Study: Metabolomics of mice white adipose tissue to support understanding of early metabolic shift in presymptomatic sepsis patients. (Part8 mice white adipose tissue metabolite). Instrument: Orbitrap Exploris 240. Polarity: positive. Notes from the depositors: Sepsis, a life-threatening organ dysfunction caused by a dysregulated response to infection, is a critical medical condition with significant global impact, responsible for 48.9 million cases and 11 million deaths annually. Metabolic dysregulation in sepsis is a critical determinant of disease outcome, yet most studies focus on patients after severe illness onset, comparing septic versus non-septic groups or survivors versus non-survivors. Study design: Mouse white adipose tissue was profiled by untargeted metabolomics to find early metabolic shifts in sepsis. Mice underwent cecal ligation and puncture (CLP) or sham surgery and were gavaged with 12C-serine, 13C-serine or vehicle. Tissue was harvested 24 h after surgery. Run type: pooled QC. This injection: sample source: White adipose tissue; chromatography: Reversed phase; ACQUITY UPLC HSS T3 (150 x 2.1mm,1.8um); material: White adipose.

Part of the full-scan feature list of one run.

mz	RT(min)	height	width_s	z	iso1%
251.201	9.29	4.1e6	4	1	16
487.231	9.29	1.4e6	4	1	22
268.227	9.29	1.1e6	4	1	19
87.080	9.30	2.8e7	5	-	-
424.363	9.36	4.4e6	4	1	23
504.320	9.36	3.4e6	4	1	23
101.096	9.41	5.6e6	9	-	-
427.267	9.42	2.7e6	7	1	24
422.311	9.42	1.9e6	5	1	23
73.065	9.43	7.0e6	3	-	-
468.390	9.43	4.1e6	4	1	27
548.346	9.43	1.6e6	4	1	27
381.298	9.44	4.1e6	11	1	23
359.316	9.44	2.7e6	11	-	-
371.327	9.46	1.3e6	5	1	24
518.324	9.46	1.3e6	4	1	30
653.406	9.48	9.5e5	6	2	77
512.416	9.50	2.4e6	4	1	30
631.393	9.50	1.4e6	6	2	72
592.373	9.50	1.2e6	4	1	29
609.380	9.51	1.5e6	8	2	78
73.065	9.53	6.8e6	22	-	-
565.353	9.53	2.4e6	8	2	66
587.367	9.53	1.9e6	8	2	70
258.243	9.53	1.0e6	6	1	15
403.233	9.54	2.5e6	4	1	20
556.442	9.54	1.3e6	5	1	31
636.399	9.54	9.7e5	4	1	34
107.070	9.54	9.7e5	6	-	-
87.080	9.55	2.7e7	14	-	-
101.096	9.55	5.6e6	5	-	-
247.227	9.55	2.7e6	4	1	15
543.340	9.55	2.7e6	7	2	60
521.327	9.56	2.4e6	8	2	75
494.324	9.58	3.8e6	5	1	28
499.314	9.59	2.2e6	9	2	64
291.253	9.59	9.5e5	5	1	15
477.301	9.60	1.6e6	9	2	63
325.199	9.62	1.7e6	5	1	17
285.206	9.62	1.3e6	4	1	16
455.288	9.62	9.9e5	9	2	57
848.516	9.64	1.0e6	8	1	52
422.311	9.65	1.3e6	5	1	23
804.489	9.65	1.3e6	9	1	48
427.267	9.66	2.5e6	5	1	23
760.463	9.66	1.4e6	9	1	46
405.285	9.66	1.0e6	5	1	19
309.204	9.67	1.8e6	7	1	17
217.143	9.67	1.7e6	4	1	14
203.128	9.67	1.5e6	4	1	8
185.117	9.67	1.0e6	5	-	-
287.222	9.69	1.9e7	7	1	18
245.175	9.69	5.5e6	5	1	15
716.437	9.69	1.1e6	9	1	50
101.096	9.70	5.6e6	18	-	-
672.411	9.70	9.8e5	9	1	44
87.080	9.71	2.7e7	13	-	-
199.169	9.73	2.2e7	4	1	14
111.117	9.73	1.0e7	4	1	8
304.248	9.73	7.3e6	4	1	17
69.070	9.74	2.0e6	13	1	6
444.362	9.75	9.8e5	4	1	28
73.065	9.84	6.8e6	8	-	-
87.080	9.91	2.7e7	11	-	-
463.131	9.99	1.5e6	4	1	40
101.096	10.03	5.4e6	4	-	-
544.340	10.03	2.9e6	4	1	34
520.340	10.04	6.2e6	5	1	26
402.358	10.04	1.8e6	4	1	24
272.258	10.06	1.4e6	5	1	16
73.065	10.13	6.6e6	7	-	-
101.096	10.13	5.4e6	9	-	-
228.232	10.16	1.1e6	4	1	14
101.096	10.23	5.2e6	3	-	-
520.340	10.24	1.0e6	5	1	27
87.080	10.29	2.6e7	4	-	-
251.047	10.29	6.4e6	5	1	13
101.096	10.41	5.3e6	12	-	-
73.065	10.45	5.9e6	3	-	-
101.096	10.54	5.4e6	5	-	-
87.080	10.55	2.7e7	5	-	-
488.325	10.61	1.1e6	5	1	27
325.235	10.65	1.7e6	5	1	19
73.065	10.72	5.5e6	5	-	-
101.096	10.83	5.5e6	18	-	-
573.358	10.91	1.0e6	6	2	71
87.080	10.95	2.7e7	3	-	-
485.811	10.95	1.2e6	3	-	-
551.345	10.96	9.7e5	6	2	77
101.096	10.97	5.4e6	3	-	-
677.335	10.99	1.5e6	113	-	-
522.355	11.08	3.5e6	5	1	29
87.080	11.09	2.8e7	25	-	-
73.065	11.09	6.5e6	19	-	-
101.096	11.09	5.5e6	10	-	-
682.290	11.09	2.1e6	118	-	-
556.442	11.12	9.9e5	5	1	35
391.284	11.14	3.1e6	12	1	27
512.416	11.15	1.3e6	5	1	34
468.390	11.18	1.5e6	5	1	24
275.258	11.19	2.1e6	5	1	19
424.363	11.20	1.4e6	5	1	27
654.332	11.21	1.8e6	5	1	33
380.337	11.21	1.1e6	5	1	21
319.284	11.23	1.0e6	5	1	21
101.096	11.39	5.5e6	16	-	-
73.065	11.47	6.2e6	9	-	-
101.096	11.49	5.3e6	3	-	-
101.096	11.56	5.3e6	11	-	-
87.080	11.63	2.5e7	3	1	0
87.080	11.67	2.7e7	7	-	-
101.096	11.73	5.2e6	3	-	-
371.316	11.76	1.2e6	14	1	25
101.096	11.80	5.2e6	5	-	-
87.080	11.87	2.7e7	17	-	-
73.065	11.87	6.4e6	10	-	-
101.096	11.87	5.3e6	9	-	-
440.410	11.92	1.3e6	5	1	31
73.065	11.98	6.2e6	5	-	-
101.096	12.02	5.3e6	4	-	-
87.080	12.12	2.7e7	16	-	-
73.065	12.12	6.6e6	11	-	-
101.096	12.12	5.5e6	19	-	-
256.263	12.19	4.1e6	6	1	17
73.065	12.22	6.0e6	7	-	-
73.065	12.36	6.4e6	7	-	-
101.096	12.39	5.3e6	6	-	-
87.080	12.44	2.6e7	9	-	-
101.096	12.49	5.3e6	5	-	-
87.080	12.54	2.6e7	5	-	-
73.065	12.54	6.3e6	10	-	-
101.096	12.55	5.1e6	5	-	-
87.080	12.61	2.6e7	12	-	-
101.096	12.63	5.2e6	3	-	-
101.096	12.69	5.4e6	5	-	-
73.065	12.81	6.3e6	8	-	-
101.096	12.85	5.3e6	10	-	-
87.080	12.86	2.6e7	3	-	-
282.279	12.93	1.2e6	7	1	20
101.096	12.94	5.4e6	6	-	-
353.266	13.02	1.0e7	7	1	20
73.065	13.02	6.4e6	5	-	-
348.311	13.02	1.2e6	7	1	24
87.080	13.03	2.7e7	14	-	-
331.284	13.03	6.2e6	6	1	21
101.096	13.03	5.2e6	3	-	-
313.274	13.03	3.2e6	6	1	20
73.065	13.08	6.2e6	5	-	-
101.096	13.11	5.2e6	5	-	-
101.096	13.15	5.2e6	4	-	-
101.096	13.23	5.4e6	3	-	-
73.065	13.27	6.2e6	7	-	-
101.096	13.33	5.3e6	10	-	-
87.080	13.36	2.7e7	9	-	-
87.080	13.44	2.7e7	6	-	-
101.096	13.44	5.2e6	3	-	-
73.065	13.46	6.1e6	17	-	-
101.096	13.48	5.2e6	5	-	-
87.080	13.71	2.6e7	15	-	-
101.096	13.73	5.3e6	9	-	-
73.065	13.79	6.3e6	5	-	-
73.065	13.95	6.3e6	15	-	-
101.096	13.95	5.4e6	11	-	-
87.080	14.01	2.7e7	20	-	-
73.065	14.06	6.2e6	4	-	-
101.096	14.13	5.3e6	7	-	-
87.080	14.25	2.6e7	9	-	-
73.065	14.25	6.2e6	8	-	-
101.096	14.25	5.3e6	6	-	-
101.096	14.36	5.2e6	5	-	-
73.065	14.39	6.2e6	17	-	-
87.080	14.40	2.5e7	2	-	-
87.080	14.43	2.5e7	3	-	-
87.080	14.47	2.5e7	2	-	-
485.811	14.49	1.2e6	2	-	-
101.096	14.59	5.3e6	14	-	-
73.065	14.65	6.4e6	11	-	-
101.096	14.66	5.2e6	9	-	-
312.326	14.68	2.9e6	16	-	-
87.080	14.77	2.7e7	3	1	0
101.096	14.78	5.4e6	7	-	-
87.080	14.80	2.7e7	20	1	0
87.080	14.94	2.4e7	3	-	-
73.065	14.95	5.5e6	5	-	-
